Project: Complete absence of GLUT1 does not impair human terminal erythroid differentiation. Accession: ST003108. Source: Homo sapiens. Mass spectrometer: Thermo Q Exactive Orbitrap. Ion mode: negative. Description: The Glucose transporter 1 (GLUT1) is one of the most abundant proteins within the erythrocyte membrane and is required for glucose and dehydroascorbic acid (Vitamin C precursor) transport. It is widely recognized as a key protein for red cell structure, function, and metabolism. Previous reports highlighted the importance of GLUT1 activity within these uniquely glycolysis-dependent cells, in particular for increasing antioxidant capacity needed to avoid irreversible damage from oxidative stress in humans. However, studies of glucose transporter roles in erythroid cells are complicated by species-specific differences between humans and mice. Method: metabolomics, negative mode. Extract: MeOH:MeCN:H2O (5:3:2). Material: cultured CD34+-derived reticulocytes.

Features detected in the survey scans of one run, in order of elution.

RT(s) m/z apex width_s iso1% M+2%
55 150.961 3.2e3 15 - -
55 90.934 3.1e3 7 - -
55 134.924 3.0e3 24 - -
55 422.891 2.8e3 17 - -
55 85.028 2.6e3 9 - -
55 168.972 2.4e3 13 - -
56 250.897 1.6e4 20 - -
56 100.963 1.2e4 29 - -
56 100.984 5.6e3 32 - -
56 129.962 2.9e3 8 - -
56 246.981 2.7e3 39 - -
56 230.947 2.6e3 24 - -
56 330.942 2.5e3 14 - -
56 101.979 2.3e3 23 - -
56 174.001 2.1e3 8 - -
56 480.816 1.9e3 5 - -
56 114.018 1.9e3 5 - -
56 164.926 1.8e3 18 - -
56 187.097 5.0e3 7 - -
56 262.872 4.6e3 27 - -
56 222.871 4.5e3 42 - -
56 372.836 3.7e3 11 - -
56 396.854 3.1e3 15 - -
56 235.927 2.2e3 5 - -
56 154.946 2.1e3 4 - -
56 522.827 2.0e3 6 - -
56 484.805 1.4e3 4 - -
57 212.933 1.9e3 6 - -
57 348.875 1.6e3 7 - -
58 256.926 5.1e3 37 - -
58 380.880 3.4e3 14 - -
58 410.870 2.1e3 5 - -
58 322.872 1.8e3 6 - -
58 254.858 1.8e3 13 - -
58 240.928 1.6e3 4 - -
58 144.953 5.9e3 18 - -
58 166.935 4.7e3 17 - -
58 219.077 4.6e3 5 - -
58 304.848 2.9e3 21 - -
58 152.938 2.9e3 33 - -
58 176.935 2.4e3 4 - -
58 241.217 2.3e3 17 - -
58 138.940 2.0e3 4 - -
58 202.912 1.9e3 6 - -
58 203.032 1.9e3 4 - -
58 208.926 1.8e3 21 - -
58 129.018 1.6e3 7 - -
58 286.890 1.5e3 5 - -
58 124.039 1.4e3 5 - -
59 288.932 5.6e3 22 - -
59 242.943 3.3e3 16 - -
59 116.919 2.9e3 9 - -
59 204.990 2.7e3 7 - -
59 172.985 2.6e3 20 - -
59 212.873 2.3e3 23 - -
59 114.979 2.0e3 7 - -
59 667.141 2.0e3 4 - -
59 178.902 1.6e3 4 - -
59 264.913 4.2e3 21 - -
59 178.987 2.9e3 7 - -
59 198.970 2.3e3 27 - -
59 262.929 1.7e3 6 - -
59 719.149 1.5e3 9 - -
60 272.901 9.5e3 32 - -
60 226.965 4.1e3 33 - -
60 129.015 2.9e3 50 - -
60 438.865 2.5e3 14 - -
60 161.021 2.4e3 4 - -
60 184.949 2.1e3 27 - -
60 400.842 2.1e3 8 - -
60 314.885 1.7e3 6 - -
60 181.071 1.4e3 5 - -
60 189.016 1.6e4 8 - -
60 505.988 7.5e3 32 - -
60 158.892 6.1e3 25 - -
60 122.023 5.7e3 27 - -
60 132.945 4.0e3 17 - -
60 330.859 3.3e3 15 - -
60 344.841 2.1e3 16 - -
60 154.995 2.0e3 16 - -
60 162.939 1.8e3 26 - -
60 424.907 1.7e3 10 - -
60 282.936 1.5e3 4 - -
60 392.878 1.4e3 6 - -
61 117.927 2.2e4 11 - -
61 190.036 4.9e3 8 - -
61 198.040 3.1e3 10 - -
61 280.843 1.8e3 14 - -
61 184.985 1.7e3 3 - -
61 394.838 2.8e3 15 - -
61 414.821 2.1e3 6 - -
61 284.916 1.6e3 6 - -
62 127.050 1.6e3 4 - -
62 142.995 2.3e3 15 - -
62 239.087 2.1e3 8 - -
62 266.872 1.6e3 10 - -
63 322.872 1.6e3 3 - -
64 173.081 4.6e3 3 - -
64 326.851 3.8e3 19 - -
64 160.948 3.0e3 24 - -
64 378.865 2.9e3 16 - -
64 262.955 2.6e3 15 - -
64 394.896 2.0e3 6 - -
64 180.858 1.5e3 3 - -
64 178.941 3.9e3 24 - -
64 366.844 2.3e3 5 - -
64 214.948 1.9e3 24 - -
64 131.983 1.4e3 4 - -
64 274.932 1.4e3 6 - -
65 220.887 6.9e3 37 - -
65 354.904 3.4e3 28 - -
65 302.890 2.9e3 26 - -
65 384.810 2.0e3 24 - -
65 155.107 1.7e3 4 - -
65 172.022 1.6e3 6 - -
65 146.960 1.2e4 21 - -
65 228.964 2.2e3 16 - -
66 114.989 2.2e3 8 - -
66 246.898 1.9e3 11 - -
66 368.836 1.7e3 9 - -
66 125.034 1.6e3 13 - -
66 134.972 3.9e3 15 - -
66 342.825 2.3e3 6 - -
66 142.948 2.0e3 4 - -
66 180.951 1.7e3 11 - -
66 194.882 1.7e3 4 - -
66 344.875 1.5e3 6 - -
66 111.044 1.4e3 3 - -
67 94.028 2.4e3 15 - -
67 290.859 1.6e3 4 - -
67 78.917 4.4e3 7 - -
67 667.141 1.9e3 12 - -
68 118.929 5.9e3 3 - -
68 260.879 5.0e3 27 - -
68 641.127 1.8e3 10 - -
68 150.001 1.8e3 6 - -
68 126.904 2.0e3 13 - -
69 101.059 2.8e3 8 - -
69 232.059 2.5e3 12 - -
69 177.985 2.2e3 6 - -
69 386.825 1.7e3 6 - -
69 99.018 1.6e3 14 - -
69 254.997 1.5e3 9 - -
69 224.032 1.4e3 4 - -
69 80.915 5.3e3 7 - -
70 328.867 4.6e3 21 - -
70 156.924 1.4e3 5 - -
71 114.933 1.2e4 21 - -
71 342.883 1.8e3 28 - -
71 118.929 3.8e3 8 - -
71 92.024 2.7e3 18 - -
71 152.885 2.3e3 6 - -
71 90.008 1.9e3 6 - -
71 74.991 1.7e3 3 - -
71 127.039 1.6e3 8 - -
72 118.925 4.0e3 27 - -
72 326.909 3.0e3 37 - -
72 730.179 2.5e3 21 - -
72 108.044 1.6e3 8 - -
72 164.071 1.2e4 13 - -
72 350.870 2.7e3 34 - -
72 244.874 1.7e3 10 - -
72 154.995 1.6e3 10 - -
72 372.836 1.5e3 7 - -
73 286.916 4.2e3 41 - -
73 114.979 2.1e3 20 - -
73 184.985 1.6e3 10 - -
73 201.112 1.5e3 5 - -
73 150.888 8.6e3 8 - -
73 261.088 6.5e3 15 - -
73 68.013 5.1e3 28 - -
73 116.958 4.7e3 35 - -
73 656.160 1.9e3 16 - -
73 671.099 1.9e3 5 - -
73 140.985 1.8e3 7 - -
73 72.968 1.7e3 12 - -
74 85.028 1.8e3 20 - -
74 163.039 1.8e3 5 - -
74 377.004 1.8e3 5 - -
74 684.174 1.7e3 3 - -
74 250.145 1.5e3 9 - -
74 188.938 4.0e3 39 - -
74 308.856 1.8e3 6 - -
74 96.007 1.4e3 7 - -
75 138.940 2.1e3 20 - -
75 130.086 1.9e3 5 - -
75 240.945 1.7e3 9 - -
75 85.003 1.6e3 11 - -
75 145.031 1.6e3 5 - -
75 244.905 8.0e3 42 - -
76 731.177 1.6e3 5 - -
76 284.916 1.5e3 10 - -
76 176.983 4.7e3 28 - -
76 180.951 1.8e3 20 - -
76 262.929 1.7e3 16 - -
77 307.112 3.0e3 5 - -
77 96.975 1.9e3 12 - -
78 238.870 3.7e3 21 - -
78 118.929 3.3e3 8 - -
78 200.923 2.7e3 13 - -
